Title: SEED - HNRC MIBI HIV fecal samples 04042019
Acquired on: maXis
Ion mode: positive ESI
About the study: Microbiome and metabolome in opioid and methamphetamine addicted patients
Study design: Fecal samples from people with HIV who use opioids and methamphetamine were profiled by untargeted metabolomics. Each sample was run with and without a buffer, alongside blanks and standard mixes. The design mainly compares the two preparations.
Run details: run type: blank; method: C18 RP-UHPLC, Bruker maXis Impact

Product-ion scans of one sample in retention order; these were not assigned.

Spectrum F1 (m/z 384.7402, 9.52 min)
Masse 124.0862 Int. 115 / Masse 144.9816 Int. 47 / Masse 158.1534 Int. 71 / Masse 158.9641 Int. 59 / Masse 162.9063 Int. 164 / Masse 171.0987 Int. 40 / Masse 184.8888 Int. 124 / Masse 190.9011 Int. 126 / Masse 194.1181 Int. 49 / Masse 200.2373 Int. 999 / Masse 201.2395 Int. 129 / Masse 216.9219 Int. 60 / Masse 226.9512 Int. 108 / Masse 242.8477 Int. 49 / Masse 247.1655 Int. 52 / Masse 256.2990 Int. 42 / Masse 262.8329 Int. 40 / Masse 270.3163 Int. 77 / Masse 273.0933 Int. 44 / Masse 274.2765 Int. 51 / Masse 284.8141 Int. 162 / Masse 342.7750 Int. 87

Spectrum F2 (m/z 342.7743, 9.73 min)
Masse 80.9479 Int. 48 / Masse 90.9766 Int. 43 / Masse 124.0867 Int. 132 / Masse 144.9818 Int. 43 / Masse 158.1540 Int. 52 / Masse 158.9637 Int. 81 / Masse 162.9063 Int. 121 / Masse 184.8883 Int. 114 / Masse 185.1146 Int. 38 / Masse 190.9014 Int. 126 / Masse 200.2371 Int. 999 / Masse 201.2407 Int. 154 / Masse 216.9224 Int. 70 / Masse 226.9511 Int. 130 / Masse 242.8472 Int. 42 / Masse 247.1676 Int. 44 / Masse 256.2999 Int. 66 / Masse 270.3149 Int. 90 / Masse 273.0962 Int. 35 / Masse 274.2737 Int. 68 / Masse 284.8150 Int. 136 / Masse 342.7745 Int. 70

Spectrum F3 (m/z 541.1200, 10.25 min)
Masse 80.9475 Int. 65 / Masse 90.9759 Int. 70 / Masse 184.8873 Int. 83 / Masse 216.9243 Int. 47 / Masse 226.9553 Int. 49 / Masse 256.2628 Int. 52 / Masse 282.2809 Int. 97 / Masse 283.2821 Int. 75 / Masse 312.2929 Int. 55 / Masse 374.1047 Int. 50 / Masse 499.2765 Int. 57 / Masse 500.2684 Int. 57 / Masse 541.1207 Int. 999

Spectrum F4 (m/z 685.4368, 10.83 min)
Masse 685.4364 Int. 999

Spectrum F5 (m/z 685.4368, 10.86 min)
Masse 685.4364 Int. 999

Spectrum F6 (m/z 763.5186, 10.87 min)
Masse 90.9777 Int. 42 / Masse 101.0708 Int. 999 / Masse 102.0730 Int. 44 / Masse 158.9629 Int. 72 / Masse 216.9220 Int. 162 / Masse 218.9202 Int. 45 / Masse 226.9507 Int. 252 / Masse 352.8978 Int. 70

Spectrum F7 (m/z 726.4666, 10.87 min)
Masse 226.9530 Int. 33 / Masse 685.4366 Int. 999 / Masse 686.4384 Int. 466 / Masse 687.4443 Int. 106 / Masse 688.4459 Int. 24

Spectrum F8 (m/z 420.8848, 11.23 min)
Masse 80.9477 Int. 110 / Masse 90.9765 Int. 271 / Masse 121.9655 Int. 110 / Masse 124.0865 Int. 220 / Masse 144.9815 Int. 312 / Masse 146.9800 Int. 134 / Masse 158.9635 Int. 518 / Masse 171.0992 Int. 88 / Masse 185.1144 Int. 138 / Masse 200.2372 Int. 667 / Masse 201.2408 Int. 109 / Masse 206.8932 Int. 103 / Masse 216.9222 Int. 642 / Masse 218.9193 Int. 191 / Masse 226.9511 Int. 999 / Masse 256.3001 Int. 83 / Masse 270.3155 Int. 156 / Masse 273.0939 Int. 135 / Masse 326.8768 Int. 91 / Masse 352.8969 Int. 129 / Masse 362.9261 Int. 133 / Masse 420.8840 Int. 129

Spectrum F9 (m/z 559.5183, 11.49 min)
Masse 80.9483 Int. 153 / Masse 90.9763 Int. 325 / Masse 121.9653 Int. 125 / Masse 124.0869 Int. 239 / Masse 144.9817 Int. 290 / Masse 146.9803 Int. 132 / Masse 158.9633 Int. 519 / Masse 171.0990 Int. 127 / Masse 185.1143 Int. 139 / Masse 200.2373 Int. 716 / Masse 201.2408 Int. 101 / Masse 206.8936 Int. 124 / Masse 216.9225 Int. 686 / Masse 218.9192 Int. 215 / Masse 226.9514 Int. 999 / Masse 270.3157 Int. 166 / Masse 273.0937 Int. 166 / Masse 352.8968 Int. 126 / Masse 362.9259 Int. 125 / Masse 420.8859 Int. 125 / Masse 430.9141 Int. 137 / Masse 559.5189 Int. 390

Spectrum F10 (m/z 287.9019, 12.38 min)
Masse 128.8771 Int. 164 / Masse 143.8651 Int. 122 / Masse 170.8729 Int. 101 / Masse 172.8689 Int. 934 / Masse 178.8817 Int. 83 / Masse 179.8881 Int. 147 / Masse 180.8975 Int. 124 / Masse 188.8861 Int. 143 / Masse 189.8834 Int. 134 / Masse 190.8807 Int. 999 / Masse 191.8801 Int. 80 / Masse 197.9005 Int. 132 / Masse 200.8787 Int. 248 / Masse 202.8778 Int. 121 / Masse 203.8658 Int. 83 / Masse 204.8665 Int. 80 / Masse 208.8927 Int. 657 / Masse 218.8777 Int. 121 / Masse 222.8740 Int. 85 / Masse 226.9040 Int. 429 / Masse 232.8709 Int. 205 / Masse 246.8747 Int. 113

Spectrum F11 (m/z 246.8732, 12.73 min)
Masse 72.9393 Int. 168 / Masse 90.9507 Int. 54 / Masse 97.9726 Int. 999 / Masse 98.9766 Int. 65 / Masse 99.9475 Int. 96 / Masse 100.9362 Int. 184 / Masse 111.9710 Int. 70 / Masse 112.9615 Int. 85 / Masse 113.9673 Int. 511 / Masse 114.9733 Int. 61 / Masse 116.9772 Int. 86 / Masse 118.9460 Int. 154 / Masse 128.9463 Int. 84 / Masse 130.9705 Int. 56 / Masse 140.9615 Int. 60 / Masse 141.9648 Int. 157 / Masse 159.9742 Int. 57
